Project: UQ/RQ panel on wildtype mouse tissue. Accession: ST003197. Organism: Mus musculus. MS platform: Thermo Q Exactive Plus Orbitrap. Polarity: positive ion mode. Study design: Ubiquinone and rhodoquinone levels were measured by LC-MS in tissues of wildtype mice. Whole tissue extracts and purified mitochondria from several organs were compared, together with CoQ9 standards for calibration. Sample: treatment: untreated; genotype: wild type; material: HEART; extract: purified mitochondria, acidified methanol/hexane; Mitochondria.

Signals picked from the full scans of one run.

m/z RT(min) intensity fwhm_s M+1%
601.465 9.46 1.9e4 2 -
690.527 9.47 1.9e4 12 -
610.613 9.47 5.5e4 1 -
792.578 9.47 2.5e4 11 -
638.618 9.47 2.4e4 2 -
863.621 9.47 2.0e4 3 -
669.427 9.48 2.6e4 10 -
753.508 9.48 2.5e4 1 -
793.596 9.48 2.1e4 9 -
615.573 9.48 8.1e4 1 -
645.502 9.48 2.1e4 13 -
854.583 9.50 1.7e4 3 -
920.704 9.50 2.0e4 8 -
932.870 9.51 2.2e4 13 63
638.641 9.51 2.2e4 1 -
935.884 9.52 1.7e4 16 -
610.615 9.52 5.7e4 13 -
631.544 9.52 3.2e4 18 -
605.418 9.52 1.7e4 10 -
686.413 9.52 4.1e4 10 -
638.618 9.52 2.5e4 2 -
919.719 9.52 2.5e4 15 -
879.607 9.52 2.3e4 9 74
748.551 9.52 2.3e4 4 -
774.448 9.52 2.3e4 1 -
907.651 9.52 1.8e4 6 -
863.618 9.52 1.7e4 12 -
701.398 9.52 1.7e4 1 -
811.560 9.53 1.7e4 2 -
638.642 9.54 2.2e4 2 -
645.495 9.55 1.7e4 2 -
730.551 9.55 2.0e4 2 -
922.728 9.55 1.9e4 6 -
610.629 9.56 5.5e4 3 -
751.523 9.56 1.7e4 2 -
601.469 9.57 2.1e4 11 -
669.428 9.57 2.4e4 4 -
614.485 9.57 3.0e4 10 -
880.619 9.57 1.7e4 3 -
638.618 9.58 2.4e4 2 -
669.422 9.58 2.6e4 1 -
767.531 9.58 1.7e4 3 -
790.588 9.58 1.7e4 10 -
832.652 9.59 1.9e4 7 -
751.531 9.59 1.8e4 3 -
811.570 9.59 1.8e4 8 -
702.536 9.60 2.5e4 16 43
677.482 9.60 1.8e4 4 -
661.505 9.60 2.3e4 7 -
669.428 9.60 2.8e4 7 -
879.613 9.60 2.6e4 9 68
689.529 9.60 1.9e4 11 -
793.594 9.60 1.9e4 4 -
761.590 9.60 1.9e4 5 -
717.559 9.60 1.7e4 4 -
744.581 9.60 1.7e4 18 -
748.553 9.61 2.2e4 4 -
748.544 9.61 2.2e4 2 -
767.530 9.61 1.8e4 4 -
761.582 9.63 1.7e4 1 -
633.648 9.63 1.8e4 2 -
907.658 9.63 1.7e4 4 -
710.506 9.63 1.8e4 22 -
686.544 9.64 2.5e4 16 -
730.563 9.64 2.4e4 9 -
686.418 9.64 3.2e4 2 -
638.618 9.64 2.5e4 2 -
867.686 9.64 2.1e4 5 -
920.708 9.64 2.1e4 6 -
923.751 9.64 2.0e4 1 -
761.598 9.64 1.8e4 1 -
666.633 9.65 2.4e4 3 -
896.725 9.66 2.7e4 27 -
917.702 9.66 2.0e4 9 -
885.697 9.66 1.9e4 5 -
751.532 9.66 1.9e4 1 -
638.643 9.66 2.4e4 2 -
643.519 9.66 1.7e4 6 -
869.710 9.67 2.4e4 9 -
685.410 9.68 7.4e4 2 -
601.465 9.68 1.8e4 2 -
923.764 9.68 1.7e4 3 -
922.732 9.68 2.0e4 6 -
792.578 9.68 2.2e4 10 -
638.620 9.68 2.1e4 1 -
611.617 9.69 2.4e4 2 -
721.489 9.69 1.7e4 2 -
616.588 9.69 4.8e4 70 -
686.414 9.69 3.7e4 2 -
723.509 9.69 3.6e4 54 -
607.379 9.69 1.8e4 2 -
604.344 9.69 3.2e4 1 -
704.516 9.69 2.4e4 20 -
683.425 9.69 2.3e4 1 60
797.526 9.69 2.2e4 2 60
639.405 9.69 2.0e4 2 -
727.453 9.69 1.9e4 2 56
690.524 9.69 1.7e4 6 -
696.438 9.70 6.5e4 1 -
740.458 9.70 4.5e4 1 -
836.593 9.70 2.6e4 3 -
697.451 9.70 2.4e4 1 -
694.414 9.70 1.7e4 1 -
613.343 9.70 6.8e4 1 30
657.370 9.70 4.4e4 1 -
701.396 9.70 4.3e4 1 -
689.508 9.70 2.3e4 1 -
796.532 9.70 3.3e4 11 -
621.402 9.70 3.0e4 1 45
780.562 9.70 2.8e4 2 -
767.535 9.70 2.0e4 4 -
649.444 9.70 2.0e4 4 -
624.376 9.70 1.7e4 1 -
748.522 9.70 7.7e4 3 -
808.582 9.70 7.1e4 3 61
750.533 9.70 5.2e4 7 -
713.444 9.70 3.0e4 5 -
895.732 9.70 2.9e4 1 -
774.589 9.70 2.6e4 2 -
638.653 9.70 2.3e4 2 -
870.719 9.70 2.1e4 1 -
890.659 9.70 2.0e4 1 -
820.607 9.70 2.0e4 3 -
724.532 9.71 5.7e4 4 -
738.509 9.71 5.7e4 7 -
776.556 9.71 4.9e4 2 61
834.613 9.71 4.9e4 5 -
687.425 9.71 2.5e4 1 -
850.646 9.71 2.3e4 1 -
814.530 9.71 2.2e4 2 -
853.487 9.71 2.1e4 2 -
649.433 9.71 2.0e4 1 -
665.923 9.71 1.8e4 1 -
782.575 9.71 7.8e4 3 58
863.493 9.71 5.6e4 2 -
814.665 9.71 4.3e4 1 -
890.501 9.71 4.1e4 2 -
913.517 9.71 3.1e4 3 -
796.560 9.71 2.6e4 2 -
630.782 9.71 2.2e4 0 -
605.414 9.71 2.0e4 1 -
933.532 9.71 1.8e4 1 -
731.438 9.71 1.8e4 1 -
877.506 9.71 1.7e4 1 -
775.576 9.71 1.7e4 6 -
940.778 9.71 1.7e4 2 -
833.603 9.71 1.7e4 2 -
889.523 9.71 7.2e4 3 -
790.635 9.71 4.6e4 1 -
842.683 9.71 4.4e4 3 60
838.651 9.71 3.6e4 1 55
800.622 9.71 3.3e4 1 -
864.519 9.71 2.9e4 2 -
930.617 9.71 2.6e4 2 -
801.641 9.71 2.6e4 2 -
903.518 9.71 2.4e4 2 -
882.503 9.71 2.1e4 1 -
915.536 9.71 2.0e4 2 93
851.618 9.71 1.8e4 1 -
852.660 9.71 3.1e4 3 -
794.604 9.71 2.8e4 1 -
821.437 9.71 2.6e4 2 -
820.587 9.71 2.5e4 2 -
658.706 9.71 2.3e4 1 -
648.678 9.72 4.0e4 2 58
830.672 9.72 2.9e4 2 -
922.531 9.72 2.8e4 2 -
832.575 9.72 2.6e4 2 -
900.563 9.72 2.3e4 4 -
619.310 9.72 2.2e4 2 -
692.728 9.72 2.0e4 2 -
717.665 9.72 1.9e4 3 -
939.555 9.72 1.9e4 1 -
647.681 9.72 3.4e4 2 -
901.540 9.72 3.2e4 3 -
611.719 9.72 3.0e4 2 -
620.763 9.72 2.6e4 2 -
666.661 9.72 2.3e4 2 -
708.682 9.72 1.8e4 1 -
665.458 9.72 1.7e4 1 -
707.362 9.72 1.7e4 2 -
632.777 9.72 5.0e4 2 63
631.783 9.72 4.8e4 2 -
814.675 9.72 3.8e4 1 -
612.716 9.72 3.3e4 2 -
613.715 9.72 3.2e4 2 -
679.697 9.72 2.9e4 2 -
680.699 9.72 2.5e4 1 -
678.691 9.72 2.5e4 2 -
732.417 9.72 2.3e4 4 -
914.536 9.72 2.3e4 2 -
681.695 9.72 2.3e4 1 -
861.500 9.72 2.3e4 2 -
897.517 9.72 2.2e4 1 -
677.699 9.72 2.2e4 2 -
696.667 9.72 2.0e4 2 -
730.577 9.72 1.9e4 2 -
926.571 9.72 1.7e4 1 -
625.393 9.72 1.7e4 3 -
963.563 9.72 6.4e4 5 -
791.536 9.72 5.4e4 2 -
622.749 9.72 4.5e4 2 -
621.752 9.72 4.2e4 2 -
891.517 9.72 4.1e4 3 60
809.577 9.72 3.4e4 4 -
937.542 9.72 3.4e4 5 -
624.737 9.72 3.1e4 1 -
927.541 9.72 3.0e4 2 -
690.738 9.72 2.9e4 1 -
879.504 9.72 2.6e4 2 -
903.502 9.72 2.5e4 2 -
688.725 9.72 2.5e4 2 -
689.737 9.72 2.5e4 1 -
614.714 9.72 2.3e4 2 -
657.986 9.72 1.7e4 2 -
821.600 9.72 1.7e4 1 -
888.530 9.73 3.7e4 1 -
623.748 9.73 3.5e4 1 -
774.576 9.73 3.4e4 2 -
690.723 9.73 2.6e4 2 -
844.672 9.73 2.4e4 3 -
952.561 9.73 2.3e4 4 -
636.775 9.73 2.3e4 1 -
961.547 9.73 1.8e4 1 -
773.587 9.73 1.7e4 3 -
865.515 9.73 1.7e4 2 -
965.571 9.73 3.3e4 4 67
793.572 9.73 2.8e4 2 -
835.596 9.73 2.6e4 1 -
691.734 9.73 2.5e4 2 -
905.527 9.73 2.3e4 2 -
700.753 9.73 1.9e4 1 -
824.595 9.73 1.8e4 1 -
917.557 9.73 1.7e4 1 -
838.635 9.73 3.0e4 1 -
864.495 9.73 2.9e4 3 -
828.666 9.73 2.5e4 5 -
602.778 9.73 2.1e4 1 -
626.774 9.73 2.0e4 1 -
813.656 9.74 5.2e4 1 -
921.527 9.74 3.2e4 2 -
939.538 9.74 1.9e4 2 -
815.555 9.74 2.3e4 2 -
906.516 9.74 3.1e4 1 -
782.433 9.74 2.1e4 4 60
962.565 9.74 4.5e4 5 -
822.447 9.74 1.8e4 4 -
880.476 9.75 3.9e4 3 -
875.485 9.75 2.3e4 2 -
835.618 9.75 2.2e4 3 -
920.485 9.75 3.5e4 3 -
855.472 9.75 2.7e4 2 -
807.448 9.75 1.7e4 3 -
964.563 9.75 5.4e4 5 -
921.505 9.75 3.0e4 2 -
853.467 9.75 3.0e4 2 -
907.483 9.75 2.4e4 2 -
914.763 9.75 1.9e4 7 -
924.514 9.75 1.7e4 2 -
731.418 9.75 1.7e4 4 -
902.750 9.75 5.1e4 7 -
842.662 9.75 4.7e4 3 -
881.490 9.75 4.5e4 5 -
896.477 9.75 3.2e4 3 -
936.542 9.75 3.1e4 3 -
886.778 9.75 2.9e4 3 -
821.435 9.75 2.5e4 1 -
935.519 9.75 2.5e4 3 -
739.509 9.75 2.4e4 5 -
860.496 9.75 2.3e4 1 -
868.471 9.75 2.0e4 2 -
871.481 9.75 2.0e4 2 -
953.778 9.75 1.9e4 8 -
865.495 9.75 1.8e4 1 -
817.664 9.76 8.9e4 8 -
847.476 9.76 6.6e4 5 74
846.472 9.76 5.7e4 3 -
736.577 9.76 3.6e4 10 -
874.745 9.76 3.5e4 5 63
854.471 9.76 3.2e4 2 -
908.497 9.76 2.8e4 2 -
772.592 9.76 2.7e4 5 -
878.485 9.76 2.5e4 2 -
858.511 9.76 2.2e4 2 -
884.747 9.76 1.9e4 8 -
768.556 9.76 6.2e4 6 -
879.490 9.76 4.9e4 6 -
774.601 9.76 4.3e4 1 43
844.456 9.76 3.7e4 1 -
901.520 9.76 3.4e4 6 -
862.487 9.76 3.0e4 4 -
934.533 9.76 2.7e4 4 -
960.553 9.76 2.5e4 3 -
806.437 9.76 2.4e4 5 -
898.497 9.76 2.3e4 7 -
852.643 9.76 2.3e4 3 56
802.679 9.76 2.0e4 2 -
747.584 9.76 1.8e4 4 -
893.467 9.76 6.7e4 3 82
892.657 9.76 5.2e4 1 -
952.776 9.76 3.2e4 6 -
777.553 9.76 2.9e4 6 -
767.529 9.76 2.4e4 1 -
954.788 9.76 1.8e4 6 -
892.468 9.76 4.9e4 6 -
919.490 9.76 3.5e4 7 -
927.523 9.76 3.5e4 1 -
830.665 9.76 2.8e4 2 -
820.441 9.76 2.1e4 4 -
730.576 9.76 1.8e4 4 61
928.577 9.77 6.4e4 5 -
927.761 9.77 6.1e4 8 71
800.644 9.77 4.0e4 4 -
869.454 9.77 3.5e4 3 73
903.529 9.77 3.3e4 3 -
861.511 9.77 2.7e4 1 -
843.689 9.77 2.5e4 2 -
877.486 9.77 2.2e4 1 -
899.506 9.77 2.1e4 3 -
932.484 9.77 1.9e4 1 -
845.464 9.77 4.5e4 4 -
886.758 9.77 3.1e4 3 -
830.672 9.77 2.8e4 4 -
923.502 9.77 2.2e4 2 -
828.679 9.77 2.1e4 2 69
933.517 9.77 2.1e4 2 -
723.504 9.77 2.0e4 6 -
770.571 9.77 2.0e4 4 -
830.504 9.77 1.9e4 3 71
677.224 9.77 1.8e4 3 -
926.538 9.77 5.4e4 2 77
776.547 9.77 4.3e4 7 -
746.572 9.77 4.3e4 8 -
774.611 9.77 3.5e4 6 -
744.556 9.77 3.3e4 9 -
741.529 9.77 2.8e4 14 -
930.590 9.77 2.7e4 6 -
882.480 9.77 2.4e4 2 -
619.313 9.77 2.4e4 4 -
663.338 9.77 2.4e4 6 -
769.559 9.77 2.1e4 7 -
868.611 9.77 1.9e4 1 -
900.538 9.77 1.8e4 1 -
678.225 9.77 1.7e4 3 -
872.630 9.77 3.6e4 2 -
938.552 9.77 2.6e4 1 -
849.476 9.77 2.0e4 5 -
929.573 9.78 3.8e4 4 -
897.487 9.78 3.1e4 5 -
982.490 9.78 3.0e4 4 -
801.681 9.78 2.7e4 10 -
940.490 9.78 2.2e4 1 -
780.563 9.78 1.9e4 2 -
845.618 9.78 1.8e4 12 -
957.515 9.78 1.8e4 3 -
804.562 9.78 1.7e4 3 -
725.517 9.78 5.1e4 7 40
675.498 9.78 2.7e4 8 44
922.502 9.78 2.3e4 3 -
931.476 9.78 1.9e4 3 -
821.440 9.78 1.7e4 2 -
749.522 9.78 4.2e4 8 -
742.536 9.78 3.3e4 3 -
828.510 9.78 2.2e4 5 -
934.525 9.78 2.2e4 3 94
866.614 9.78 2.1e4 1 -
807.577 9.78 1.8e4 3 -
792.676 9.78 5.9e4 11 -
653.547 9.78 4.3e4 14 -
793.694 9.78 3.9e4 10 -
878.489 9.78 3.6e4 1 -
874.485 9.78 3.1e4 6 -
874.719 9.78 3.1e4 5 -
853.467 9.78 2.7e4 1 -
861.529 9.78 2.6e4 3 -
827.684 9.78 2.4e4 8 -
868.448 9.78 2.2e4 2 -
631.562 9.78 1.9e4 3 -
701.518 9.78 1.7e4 7 -
892.642 9.79 6.1e4 14 -
652.537 9.79 5.5e4 10 -
846.622 9.79 4.6e4 16 54
855.479 9.79 1.8e4 1 -
808.682 9.79 2.1e4 5 -
630.633 9.79 1.9e4 4 -
866.602 9.79 1.8e4 1 -
896.488 9.79 1.8e4 4 -
872.635 9.80 3.5e4 4 41
881.469 9.80 2.8e4 5 -
962.573 9.80 2.3e4 2 -
893.644 9.80 2.1e4 14 -
826.684 9.80 3.9e4 14 -
919.497 9.80 2.5e4 1 -
913.587 9.80 2.2e4 13 -
714.506 9.80 1.8e4 6 -
619.192 9.80 1.8e4 3 -
655.565 9.80 3.9e4 14 -
866.615 9.80 1.9e4 1 -
631.549 9.80 2.5e4 13 -
809.581 9.80 2.2e4 1 -
